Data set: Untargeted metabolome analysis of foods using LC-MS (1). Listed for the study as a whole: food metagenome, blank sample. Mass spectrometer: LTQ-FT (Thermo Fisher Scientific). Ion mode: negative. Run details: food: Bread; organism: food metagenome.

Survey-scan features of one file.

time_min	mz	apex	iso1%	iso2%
88.22	962.255	2.5e4	-	-
88.22	747.093	1.9e4	-	-
88.22	564.300	1.9e4	-	-
88.22	789.195	1.5e4	-	-
88.22	564.281	1.5e4	26	-
88.22	564.382	1.1e4	-	-
88.22	567.296	8.6e3	-	-
88.22	450.508	8.2e3	-	-
88.22	1245.726	6.9e3	-	-
88.22	517.347	6.9e3	-	-
88.22	502.229	6.6e3	-	-
88.22	749.430	6.4e3	-	-
88.26	506.318	3.6e4	-	-
88.26	789.222	2.0e4	-	-
88.26	748.649	1.7e4	-	-
88.26	394.613	1.3e4	-	-
88.26	424.968	1.3e4	-	-
88.26	1343.899	9.2e3	-	-
88.26	997.597	7.8e3	-	-
88.26	481.781	6.5e3	-	-
88.29	843.105	3.0e4	-	-
88.29	614.745	2.5e4	-	-
88.29	562.076	1.9e4	-	-
88.29	560.324	1.9e4	-	-
88.29	675.756	1.6e4	-	-
88.29	839.169	1.3e4	-	-
88.29	571.435	1.0e4	-	-
88.29	615.798	9.9e3	-	-
88.29	1348.939	9.8e3	-	-
88.29	479.852	9.2e3	-	-
88.29	482.427	7.5e3	-	-
88.29	745.544	7.0e3	-	-
88.33	613.861	2.2e4	-	-
88.33	552.481	1.4e4	-	-
88.33	564.285	1.3e4	28	-
88.33	1129.425	7.2e3	-	-
88.33	280.237	6.4e3	-	-
88.37	745.401	1.0e4	-	-
88.37	564.393	8.1e3	-	-
88.37	565.359	7.3e3	-	-
